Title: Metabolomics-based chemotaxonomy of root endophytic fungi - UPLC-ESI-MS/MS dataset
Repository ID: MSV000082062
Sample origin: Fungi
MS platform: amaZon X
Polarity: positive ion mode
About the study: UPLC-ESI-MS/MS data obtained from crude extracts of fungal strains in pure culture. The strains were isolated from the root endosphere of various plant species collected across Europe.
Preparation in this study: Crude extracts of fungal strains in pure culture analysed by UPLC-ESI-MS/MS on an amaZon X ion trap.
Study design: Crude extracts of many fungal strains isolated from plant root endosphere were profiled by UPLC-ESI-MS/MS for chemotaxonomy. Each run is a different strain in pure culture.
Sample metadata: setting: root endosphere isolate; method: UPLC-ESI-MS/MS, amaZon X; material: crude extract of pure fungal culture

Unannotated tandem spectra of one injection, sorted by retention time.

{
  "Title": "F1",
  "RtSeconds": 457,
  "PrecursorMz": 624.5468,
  "mz": [536.265, 419.251, 607.157, 507.256, 420.288, 537.227, 606.296, 518.232, 605.202, 608.075, 448.151, 448.362, 500.214, 437.138, 508.268, 359.215, 401.267, 563.166, 501.207, 524.105, 547.056, 333.166, 445.280, 449.219, 465.114, 393.117, 456.216, 538.399],
  "intensity": [100, 98, 72, 45, 29, 24, 23, 20, 20, 18, 17, 15, 14, 11, 9, 9, 8, 8, 8, 8, 7, 7, 7, 7, 7, 7, 6, 6]
}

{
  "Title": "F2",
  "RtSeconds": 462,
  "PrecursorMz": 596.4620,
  "mz": [479.258, 419.225, 480.241, 507.230, 437.223, 497.234, 536.290, 578.234, 420.213, 560.221, 516.250, 561.242, 498.204, 508.219, 579.216, 517.249, 319.161, 435.326, 461.225, 436.234, 438.320, 393.183, 421.226, 537.198, 481.177, 525.366, 550.286, 465.301],
  "intensity": [100, 36, 25, 23, 22, 22, 15, 14, 13, 10, 10, 9, 9, 8, 8, 5, 5, 5, 5, 5, 5, 5, 4, 4, 4, 3, 3, 3]
}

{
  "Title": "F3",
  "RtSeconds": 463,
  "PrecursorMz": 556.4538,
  "mz": [478.276, 496.257, 538.275, 460.269, 396.241, 414.239, 242.114, 479.284, 497.242, 452.258, 539.302, 442.266, 512.247, 398.252, 379.180, 361.235, 340.182, 343.245, 434.302, 520.264, 415.285, 461.214, 443.278, 300.120, 378.174, 426.128, 325.315, 322.253],
  "intensity": [100, 100, 77, 59, 45, 43, 31, 30, 22, 22, 21, 21, 21, 19, 19, 17, 15, 14, 13, 13, 13, 13, 12, 11, 11, 11, 10, 10]
}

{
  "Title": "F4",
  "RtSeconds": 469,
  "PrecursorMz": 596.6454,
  "mz": [479.197, 419.245, 536.268, 508.239, 507.274, 420.232, 560.261, 437.231, 480.293, 578.250, 497.132, 500.300, 319.163, 436.237, 537.228, 359.290, 447.302, 480.052, 518.272, 465.280, 498.182, 550.136, 408.177, 473.243, 490.262, 516.201, 357.230, 375.242],
  "intensity": [100, 99, 52, 33, 29, 24, 24, 24, 21, 18, 16, 16, 15, 12, 10, 10, 8, 8, 7, 7, 6, 6, 6, 5, 5, 5, 4, 4]
}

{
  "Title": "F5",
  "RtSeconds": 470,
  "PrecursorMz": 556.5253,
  "mz": [478.268, 496.211, 538.177, 414.226, 468.287, 460.236, 450.254, 432.286, 242.110, 398.220, 479.254, 340.146, 358.106, 325.200, 520.186, 306.299, 497.245, 314.175, 406.206, 322.134, 451.220, 379.277, 282.153, 390.197, 452.216, 454.136, 396.204, 386.144],
  "intensity": [100, 75, 71, 52, 41, 40, 40, 27, 27, 21, 19, 17, 16, 16, 16, 13, 13, 12, 12, 12, 12, 11, 11, 11, 11, 11, 10, 9]
}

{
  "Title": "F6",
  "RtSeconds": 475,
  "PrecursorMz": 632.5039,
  "mz": [526.265, 614.246, 544.231, 290.102, 508.211, 444.221, 500.226, 462.175, 490.256, 527.257, 615.248, 388.193, 379.202, 482.229, 348.158, 588.198, 545.280, 480.236, 509.202, 613.267, 372.162, 354.185, 244.052, 464.333, 426.252, 332.147, 446.110, 370.155],
  "intensity": [100, 89, 87, 66, 65, 52, 35, 35, 32, 31, 30, 29, 22, 19, 18, 18, 18, 16, 16, 16, 15, 15, 13, 13, 12, 12, 12, 12]
}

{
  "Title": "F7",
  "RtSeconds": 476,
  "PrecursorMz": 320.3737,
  "mz": [302.148, 301.113, 227.146, 245.159, 303.106, 283.140, 284.170, 271.153, 187.172, 274.182, 159.088, 265.186, 185.019, 121.162, 289.062, 246.144, 228.117, 285.202, 300.269, 220.140, 253.073, 289.207],
  "intensity": [100, 32, 29, 16, 7, 7, 5, 4, 4, 3, 3, 3, 3, 3, 2, 2, 2, 2, 2, 2, 2, 2]
}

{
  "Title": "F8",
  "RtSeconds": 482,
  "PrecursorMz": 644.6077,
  "mz": [479.228, 419.235, 480.233, 420.227, 437.241, 564.223, 626.215, 497.245, 608.302, 584.238, 461.248, 565.245, 481.199, 566.254, 377.166, 498.330, 585.287, 598.231, 393.289, 438.326, 627.115],
  "intensity": [100, 29, 22, 11, 10, 9, 8, 8, 6, 6, 4, 3, 3, 3, 3, 3, 2, 2, 2, 2, 2]
}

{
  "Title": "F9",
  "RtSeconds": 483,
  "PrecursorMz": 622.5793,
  "mz": [604.233, 605.199, 373.015, 306.021, 544.215, 586.169, 307.049, 545.275, 462.216, 587.250, 606.146, 603.237, 328.018, 554.089, 444.151, 526.258, 371.931, 578.139, 463.167, 501.190, 373.917, 287.917, 568.282],
  "intensity": [100, 31, 15, 14, 8, 8, 6, 6, 6, 5, 5, 4, 4, 3, 3, 3, 3, 3, 3, 2, 2, 2, 2]
}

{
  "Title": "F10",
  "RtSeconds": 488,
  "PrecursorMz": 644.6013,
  "mz": [479.227, 419.239, 584.223, 480.231, 420.227, 484.170, 566.255, 437.258, 319.159, 626.256, 497.228, 608.239, 585.257, 564.253, 548.264, 627.226, 375.280, 567.257, 393.247, 401.234, 438.238, 565.236, 485.181, 320.238, 359.169, 498.304, 609.246, 461.269],
  "intensity": [100, 65, 26, 24, 18, 11, 11, 11, 11, 10, 9, 9, 8, 6, 6, 5, 5, 4, 4, 4, 4, 3, 3, 3, 3, 3, 3, 2]
}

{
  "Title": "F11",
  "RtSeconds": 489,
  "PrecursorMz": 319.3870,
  "mz": [301.076, 283.075, 231.000, 284.093, 266.964, 302.078, 257.091, 265.106, 249.049, 217.065, 268.045, 202.989, 255.135, 258.205, 205.006, 231.951, 233.050, 186.989, 244.867, 219.116],
  "intensity": [100, 67, 25, 18, 11, 10, 10, 9, 9, 9, 6, 5, 4, 3, 3, 3, 3, 2, 2, 2]
}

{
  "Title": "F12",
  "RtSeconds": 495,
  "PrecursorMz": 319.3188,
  "mz": [301.076, 283.081, 231.005, 267.004, 257.136, 249.021, 265.051, 302.121, 187.052, 217.042, 284.050, 205.008, 255.068, 300.178, 203.062, 201.064, 189.042, 273.224, 259.161, 237.025],
  "intensity": [100, 74, 37, 14, 14, 11, 9, 8, 6, 6, 6, 6, 6, 5, 3, 3, 2, 2, 2, 2]
}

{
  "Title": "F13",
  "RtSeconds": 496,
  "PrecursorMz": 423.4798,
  "mz": [351.088, 295.112, 369.064, 405.113, 406.246, 223.042, 387.076, 214.931, 370.041, 404.183, 317.253, 277.034, 376.897, 307.139, 296.115, 387.307, 352.139, 379.254, 371.241, 378.058, 293.160, 321.238, 269.102, 381.303, 359.095, 179.053, 198.991, 315.053],
  "intensity": [100, 79, 52, 48, 44, 15, 13, 13, 12, 12, 12, 9, 9, 9, 9, 9, 8, 8, 8, 8, 7, 7, 7, 7, 6, 6, 6, 6]
}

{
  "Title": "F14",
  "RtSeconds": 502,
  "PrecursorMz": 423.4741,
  "mz": [405.274, 406.244, 404.202, 387.185, 295.059, 377.226, 351.093, 407.196, 225.160, 354.137, 373.205, 359.085, 231.197, 407.362, 318.129, 379.241, 372.133, 296.114, 335.222, 374.137, 317.166, 388.229, 352.991, 321.194, 161.171, 207.124, 330.940, 336.148],
  "intensity": [100, 31, 23, 22, 21, 20, 20, 19, 17, 17, 16, 14, 14, 13, 12, 12, 11, 10, 10, 10, 10, 9, 9, 9, 9, 9, 8, 8]
}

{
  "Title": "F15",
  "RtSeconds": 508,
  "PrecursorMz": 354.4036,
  "mz": [336.126, 211.122, 324.189, 319.122, 337.164, 144.044, 301.216, 279.101, 126.081, 318.114, 325.202, 212.159, 305.046, 199.145, 251.206, 306.108, 323.063, 252.178, 253.057, 155.044, 280.125, 185.091, 170.085, 250.088, 311.049, 249.177, 281.144, 295.007],
  "intensity": [100, 89, 79, 52, 40, 37, 35, 25, 23, 19, 18, 18, 18, 17, 16, 16, 13, 11, 11, 11, 10, 9, 9, 8, 8, 8, 8, 7]
}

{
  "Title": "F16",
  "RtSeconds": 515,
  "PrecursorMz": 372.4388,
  "mz": [354.147, 184.065, 355.162, 336.147, 328.202, 285.099, 344.128, 324.121, 281.134, 337.122, 166.116, 310.286, 185.065, 314.149, 282.151, 329.231, 345.094, 154.038, 286.177],
  "intensity": [100, 28, 24, 22, 16, 13, 10, 10, 7, 5, 3, 2, 2, 2, 2, 2, 2, 2, 2]
}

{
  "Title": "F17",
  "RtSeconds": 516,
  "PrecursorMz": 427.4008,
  "mz": [285.115, 408.239, 409.245, 301.104, 302.124, 286.118, 390.285, 391.262, 410.109, 265.127, 303.123, 410.292, 284.078, 392.103, 411.269, 342.258, 283.134, 381.226, 267.153, 248.178, 339.161, 266.116, 313.131, 230.010, 273.167, 257.158, 325.118, 249.119],
  "intensity": [100, 79, 67, 42, 40, 22, 15, 13, 13, 11, 11, 10, 9, 9, 9, 8, 8, 8, 7, 6, 6, 6, 6, 6, 6, 6, 5, 5]
}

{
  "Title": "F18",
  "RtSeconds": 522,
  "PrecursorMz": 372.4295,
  "mz": [354.140, 184.033, 336.152, 355.187, 344.145, 328.210, 342.113, 285.019, 353.100, 326.181, 324.154, 314.177, 300.204, 330.078, 147.061, 310.170, 253.029, 286.089, 353.256, 325.017, 212.103, 183.115, 213.197, 242.053, 248.239, 198.054, 285.154, 169.986],
  "intensity": [100, 23, 21, 17, 17, 14, 10, 9, 9, 8, 8, 7, 7, 6, 6, 6, 5, 5, 5, 5, 5, 5, 4, 4, 4, 4, 4, 4]
}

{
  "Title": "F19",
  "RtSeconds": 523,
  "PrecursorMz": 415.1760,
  "mz": [119.098, 133.022, 295.008, 397.174, 277.002, 247.065, 127.016, 151.114, 120.128, 117.114, 396.144, 279.188, 378.169, 259.022, 134.032, 325.172, 145.035, 398.264, 115.069, 360.187],
  "intensity": [100, 25, 22, 15, 9, 7, 7, 5, 5, 4, 4, 3, 3, 3, 3, 3, 3, 2, 2, 2]
}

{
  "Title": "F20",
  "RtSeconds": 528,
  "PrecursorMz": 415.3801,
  "mz": [119.079, 295.022, 397.100, 396.153, 395.237, 120.065, 247.056, 132.995, 277.062, 398.261, 279.086, 127.046, 259.042, 137.065, 396.358, 144.900, 399.265, 296.004, 353.170, 398.036, 217.121, 297.161, 117.133, 369.904, 313.082, 404.210, 207.046, 307.192],
  "intensity": [100, 28, 17, 13, 12, 11, 10, 9, 9, 7, 7, 5, 4, 4, 4, 4, 4, 3, 3, 3, 3, 3, 3, 2, 2, 2, 2, 2]
}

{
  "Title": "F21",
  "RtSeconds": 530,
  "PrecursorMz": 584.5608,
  "mz": [478.259, 566.277, 496.207, 567.240, 460.245, 414.203, 242.065, 442.284, 396.232, 568.184, 398.252, 360.230, 434.212, 452.217, 540.202, 340.238, 300.143, 282.168, 548.253, 257.162, 477.237, 239.196, 268.030, 435.286, 432.250, 512.127, 361.236, 358.227],
  "intensity": [100, 79, 78, 56, 49, 47, 42, 37, 36, 33, 31, 30, 27, 26, 23, 21, 20, 20, 19, 18, 18, 17, 17, 16, 16, 16, 15, 15]
}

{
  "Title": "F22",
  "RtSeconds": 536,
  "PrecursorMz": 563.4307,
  "mz": [519.186, 491.095, 520.242, 492.096, 545.247, 544.216, 493.072, 521.141, 468.067, 466.109, 465.179, 543.931, 417.124, 516.086, 546.113, 363.077],
  "intensity": [100, 27, 22, 10, 8, 7, 6, 6, 4, 4, 3, 3, 3, 3, 2, 2]
}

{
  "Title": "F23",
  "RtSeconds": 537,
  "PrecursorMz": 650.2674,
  "mz": [632.261, 633.215, 544.286, 614.226, 564.172, 462.258, 545.358, 631.204, 508.245, 526.169, 615.294, 631.648, 527.334, 444.159, 630.299, 443.805, 500.288, 426.153],
  "intensity": [100, 35, 11, 8, 7, 5, 5, 5, 4, 3, 3, 3, 3, 3, 3, 2, 2, 2]
}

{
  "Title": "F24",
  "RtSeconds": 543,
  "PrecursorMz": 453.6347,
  "mz": [355.177, 187.094, 212.033, 227.122, 356.147, 226.087, 188.062, 213.112, 269.186, 225.022, 199.064, 212.202, 197.004, 201.181, 283.216, 175.061, 297.348, 211.081, 341.257, 239.134, 435.302, 310.268, 228.098, 240.070, 354.744, 241.147, 369.254, 356.381],
  "intensity": [100, 60, 21, 18, 16, 14, 13, 11, 8, 8, 7, 7, 7, 6, 6, 6, 5, 5, 5, 5, 4, 4, 3, 3, 3, 3, 3, 3]
}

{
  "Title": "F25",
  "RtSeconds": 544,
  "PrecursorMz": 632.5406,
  "mz": [544.262, 526.276, 508.251, 614.240, 444.230, 490.241, 462.213, 290.098, 500.242, 426.215, 527.232, 509.277, 388.180, 446.182, 343.223, 330.184, 596.267, 545.237, 615.287, 482.239, 314.121, 406.212, 362.155, 370.159, 464.235, 390.220, 243.173, 379.206],
  "intensity": [100, 97, 58, 58, 46, 46, 41, 37, 28, 22, 21, 21, 18, 18, 17, 17, 17, 17, 16, 15, 15, 12, 12, 12, 12, 11, 11, 11]
}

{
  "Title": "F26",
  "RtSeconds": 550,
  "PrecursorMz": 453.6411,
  "mz": [355.186, 187.100, 175.081, 436.188, 356.221, 188.097, 212.122, 213.037, 435.260, 227.064, 197.048, 437.160, 434.269, 341.117, 357.283, 226.085, 296.237, 241.084, 176.131, 225.067, 269.224, 214.155, 242.163, 283.119, 417.093, 199.135, 297.144, 337.170],
  "intensity": [100, 88, 85, 36, 31, 28, 27, 26, 24, 23, 19, 17, 17, 12, 11, 11, 10, 9, 9, 8, 8, 8, 8, 8, 7, 7, 7, 6]
}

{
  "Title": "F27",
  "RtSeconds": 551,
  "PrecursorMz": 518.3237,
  "mz": [482.296, 184.001, 500.265, 501.216, 483.285, 394.260, 395.243, 185.004, 502.117, 499.198, 481.317, 417.147, 426.678, 253.084, 487.208, 359.199, 331.056, 444.338, 148.928, 418.113, 397.238, 509.803, 441.210, 499.871, 396.097, 486.145, 251.068, 440.119],
  "intensity": [100, 76, 71, 32, 22, 20, 16, 10, 9, 7, 4, 4, 4, 3, 3, 3, 3, 3, 3, 3, 3, 3, 3, 3, 3, 3, 3, 3]
}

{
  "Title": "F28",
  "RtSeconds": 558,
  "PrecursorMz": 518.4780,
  "mz": [500.240, 501.223, 184.016, 502.266, 499.141],
  "intensity": [100, 29, 28, 4, 2]
}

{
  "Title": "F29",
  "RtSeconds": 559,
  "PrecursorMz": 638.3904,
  "mz": [622.197, 619.231, 620.363, 521.282, 594.224, 621.121, 459.263, 620.010, 603.217, 519.241, 574.173, 550.239, 591.116, 419.264, 579.256, 602.076, 406.035, 536.275, 618.832, 621.386, 575.019, 605.170, 476.268, 525.290, 609.345, 608.195, 333.165, 601.237],
  "intensity": [100, 96, 81, 69, 48, 43, 40, 38, 35, 32, 28, 27, 26, 25, 22, 22, 21, 21, 20, 20, 20, 20, 20, 19, 19, 18, 18, 17]
}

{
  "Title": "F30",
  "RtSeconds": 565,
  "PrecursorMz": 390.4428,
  "mz": [203.176, 160.006, 141.993, 231.119, 373.215, 204.184, 161.083, 372.191, 147.117, 249.102, 175.154, 148.969, 267.186, 348.105, 114.000, 265.163, 261.065, 213.144, 346.216, 303.097, 119.077, 353.309, 143.017, 371.118, 321.143, 354.115, 344.166, 124.093],
  "intensity": [100, 31, 29, 20, 20, 16, 12, 11, 9, 7, 6, 6, 4, 4, 4, 4, 4, 4, 3, 3, 3, 3, 3, 3, 3, 3, 3, 2]
}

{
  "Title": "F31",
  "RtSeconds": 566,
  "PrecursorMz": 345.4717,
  "mz": [326.255, 316.166, 327.079, 244.956, 147.058, 272.040, 288.025, 328.174, 235.086, 155.982, 187.224, 327.295, 312.069, 284.255, 299.176, 291.085, 334.690, 209.178, 229.178, 302.112, 259.084, 299.976, 309.991, 188.241, 329.296, 201.241, 287.119, 183.058],
  "intensity": [100, 86, 84, 72, 61, 60, 57, 51, 47, 47, 47, 44, 42, 41, 36, 30, 29, 27, 25, 25, 24, 24, 24, 24, 24, 23, 23, 22]
}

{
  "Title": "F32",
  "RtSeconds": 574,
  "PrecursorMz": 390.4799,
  "mz": [371.262, 372.285, 373.197, 290.253, 203.165, 267.155, 343.108, 301.053, 201.020, 159.999, 319.118, 279.049, 289.080, 249.128, 247.077, 293.102, 261.079, 315.273, 231.096, 307.147, 277.086, 328.192, 265.098, 142.044, 362.193, 209.109, 148.958, 306.136],
  "intensity": [100, 78, 67, 47, 47, 40, 34, 28, 28, 26, 23, 22, 22, 20, 19, 19, 19, 18, 18, 17, 17, 17, 17, 16, 16, 16, 15, 15]
}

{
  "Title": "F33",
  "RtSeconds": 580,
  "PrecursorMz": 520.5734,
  "mz": [502.284, 184.047, 503.279, 185.053, 504.271, 186.096],
  "intensity": [100, 98, 32, 8, 7, 3]
}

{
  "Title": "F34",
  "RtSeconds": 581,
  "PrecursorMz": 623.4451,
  "mz": [423.125, 551.141, 569.138, 495.192, 369.069, 477.173, 441.116, 552.083, 424.178, 496.108, 570.104, 478.152, 351.038, 425.150, 507.272, 571.221, 442.215, 521.147, 604.050, 294.961, 607.273, 405.106, 466.054, 497.063, 443.178, 578.085, 507.032, 605.804],
  "intensity": [100, 78, 68, 47, 39, 35, 18, 17, 16, 9, 8, 8, 7, 5, 4, 4, 4, 3, 3, 3, 3, 3, 3, 3, 3, 3, 2, 2]
}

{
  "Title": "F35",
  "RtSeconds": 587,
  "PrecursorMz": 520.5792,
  "mz": [502.253, 184.071, 503.216, 504.277, 185.050],
  "intensity": [100, 48, 28, 6, 3]
}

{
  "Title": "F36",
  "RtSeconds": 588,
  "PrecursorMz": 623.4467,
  "mz": [423.157, 569.180, 551.187, 369.113, 495.051, 477.150, 570.195, 495.222, 605.304, 441.221, 483.119, 604.217, 424.061, 535.460, 588.101, 606.344, 576.281, 579.161, 552.149, 295.244, 607.960, 577.068, 578.117, 602.000, 477.445, 607.144, 443.251, 370.208],
  "intensity": [100, 87, 69, 58, 36, 34, 30, 28, 24, 24, 23, 22, 21, 20, 19, 18, 16, 16, 15, 15, 15, 14, 13, 12, 12, 11, 10, 10]
}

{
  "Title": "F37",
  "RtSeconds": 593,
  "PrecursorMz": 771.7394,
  "mz": [741.359, 742.344, 711.309, 743.339, 753.351, 712.332, 567.192, 597.167, 754.312, 595.153, 541.170, 723.334, 713.319, 523.188, 537.139, 566.210, 422.117, 565.181, 511.125, 579.079, 596.165, 509.112, 568.042, 598.070, 711.470, 392.046, 553.167],
  "intensity": [100, 48, 23, 15, 14, 12, 11, 9, 8, 6, 6, 5, 5, 5, 4, 4, 4, 3, 3, 3, 3, 2, 2, 2, 2, 2, 2]
}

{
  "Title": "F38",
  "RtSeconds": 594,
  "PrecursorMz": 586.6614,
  "mz": [558.306, 568.256, 541.263, 487.276, 542.315, 473.252, 468.206, 567.274, 429.230, 374.192, 459.269, 445.272, 559.196, 283.115, 472.963, 569.123, 332.089, 551.217, 428.271, 543.234, 569.358, 577.548, 425.099, 555.269, 469.161, 570.261, 439.168, 552.240],
  "intensity": [100, 91, 83, 71, 55, 54, 52, 32, 28, 26, 24, 23, 22, 22, 22, 22, 21, 20, 17, 16, 15, 15, 14, 14, 14, 14, 13, 13]
}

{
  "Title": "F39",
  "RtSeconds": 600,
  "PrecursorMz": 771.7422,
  "mz": [741.359, 742.328, 711.401, 712.367, 567.203, 743.335, 597.195, 753.346, 565.165, 537.236, 754.239, 713.288, 595.226, 579.131, 598.203, 511.110, 568.185, 566.181, 541.142, 569.213, 723.300, 422.084, 509.181],
  "intensity": [100, 54, 21, 14, 12, 12, 10, 8, 5, 4, 4, 4, 4, 4, 3, 3, 3, 3, 3, 3, 2, 2, 2]
}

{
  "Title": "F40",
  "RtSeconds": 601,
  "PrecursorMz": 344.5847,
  "mz": [120.105, 300.330, 102.090, 301.259, 282.270, 118.047, 298.272, 120.945, 283.124, 268.201, 150.991],
  "intensity": [100, 92, 64, 26, 8, 7, 4, 4, 3, 2, 2]
}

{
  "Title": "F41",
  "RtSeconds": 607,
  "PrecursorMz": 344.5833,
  "mz": [120.104, 300.257, 102.092, 244.873, 240.146, 162.990, 325.236, 313.214, 282.238, 326.201, 273.186, 333.713, 297.204, 327.229, 301.316, 317.165, 299.222, 164.056, 103.016, 318.227, 111.897, 298.178, 333.374, 227.023, 301.145, 285.053, 276.147, 284.111],
  "intensity": [100, 70, 48, 17, 17, 13, 10, 10, 9, 9, 8, 7, 7, 6, 6, 5, 5, 5, 5, 4, 4, 4, 3, 3, 3, 3, 3, 3]
}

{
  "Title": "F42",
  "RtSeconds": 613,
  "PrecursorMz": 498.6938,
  "mz": [480.340, 481.290, 482.338, 236.051],
  "intensity": [100, 29, 11, 8]
}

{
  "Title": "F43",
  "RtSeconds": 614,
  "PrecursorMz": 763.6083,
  "mz": [719.240, 691.182, 720.238, 441.167, 692.210, 465.134, 545.151, 563.164, 721.268, 491.104, 519.208, 495.186, 665.182, 423.112, 442.165, 617.240, 635.193, 369.057, 546.087, 513.194, 744.186, 520.191, 693.172, 709.113, 477.186, 618.155, 669.057, 745.155],
  "intensity": [100, 38, 30, 15, 11, 10, 9, 9, 9, 8, 8, 8, 7, 7, 5, 5, 4, 4, 4, 4, 3, 3, 3, 3, 3, 3, 3, 2]
}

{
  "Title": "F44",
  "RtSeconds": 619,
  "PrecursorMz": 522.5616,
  "mz": [183.996, 504.289, 505.312, 506.329, 185.048],
  "intensity": [100, 80, 19, 5, 4]
}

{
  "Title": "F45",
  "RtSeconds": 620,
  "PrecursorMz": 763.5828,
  "mz": [719.293, 691.218, 720.289, 744.373, 721.253, 441.159, 491.062, 500.305, 745.073, 665.197, 745.455, 519.182, 545.171, 495.141, 457.930, 668.971, 746.279, 743.774, 718.293, 650.875, 563.076, 514.117, 668.116, 743.330, 421.710, 618.307, 615.678, 467.206],
  "intensity": [100, 54, 43, 26, 20, 19, 16, 16, 15, 15, 15, 15, 14, 13, 13, 12, 12, 12, 11, 11, 10, 10, 10, 10, 9, 9, 9, 9]
}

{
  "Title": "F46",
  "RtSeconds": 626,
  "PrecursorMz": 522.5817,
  "mz": [504.286, 184.052, 505.265, 506.281, 412.207, 243.064, 185.075, 511.713, 503.243, 377.222, 394.239, 462.951, 487.154, 449.358, 512.526, 478.290, 503.835],
  "intensity": [100, 83, 31, 13, 9, 6, 6, 6, 5, 5, 3, 3, 3, 2, 2, 2, 2]
}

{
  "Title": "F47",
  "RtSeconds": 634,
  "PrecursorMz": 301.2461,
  "mz": [281.087, 283.014, 244.994, 284.119, 282.028, 195.085, 232.180, 255.068, 184.990, 271.303, 280.003, 202.928, 238.115, 216.052, 134.956, 265.023, 147.085, 201.085, 161.210, 254.303, 266.052, 165.053, 284.990, 199.084, 212.938, 272.989],
  "intensity": [100, 94, 92, 54, 37, 33, 32, 29, 27, 20, 18, 17, 15, 14, 14, 10, 10, 10, 10, 10, 9, 8, 8, 8, 8, 7]
}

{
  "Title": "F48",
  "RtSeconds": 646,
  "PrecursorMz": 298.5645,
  "mz": [279.176, 280.952, 110.870, 280.139, 270.209, 261.147, 268.243, 211.116, 262.241, 189.085, 107.104, 230.022, 123.115, 290.021, 279.747, 149.176, 155.084],
  "intensity": [100, 55, 36, 35, 28, 17, 15, 13, 10, 8, 8, 7, 6, 5, 5, 4, 3]
}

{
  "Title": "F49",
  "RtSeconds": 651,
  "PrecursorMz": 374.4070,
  "mz": [356.172, 346.201, 357.167, 175.154, 200.060, 170.088, 205.192, 347.194, 177.092, 144.079, 184.089, 176.172, 228.176],
  "intensity": [100, 28, 26, 17, 8, 6, 6, 6, 6, 4, 3, 2, 2]
}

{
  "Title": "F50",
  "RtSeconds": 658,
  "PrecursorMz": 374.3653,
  "mz": [356.186, 346.175, 357.164, 175.157, 347.229, 170.054, 205.134, 200.025, 177.155, 184.060, 176.156, 144.034, 182.023, 290.082, 288.064, 326.186, 187.105, 187.981, 277.122, 213.116],
  "intensity": [100, 27, 23, 17, 9, 8, 5, 5, 5, 4, 3, 3, 3, 3, 3, 2, 2, 2, 2, 2]
}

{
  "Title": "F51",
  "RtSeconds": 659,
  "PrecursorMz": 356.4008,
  "mz": [302.130, 314.140, 213.112, 303.130, 288.097, 315.114, 300.039, 144.065, 301.147, 173.106, 184.005, 260.075, 326.196, 263.060, 214.132, 227.178, 338.168, 170.036, 234.034, 253.145, 262.045, 157.053, 126.035, 238.115, 174.145, 289.192, 141.953, 255.067],
  "intensity": [100, 55, 50, 39, 29, 29, 22, 22, 20, 18, 18, 17, 17, 15, 14, 14, 13, 13, 11, 10, 10, 9, 9, 9, 8, 8, 8, 7]
}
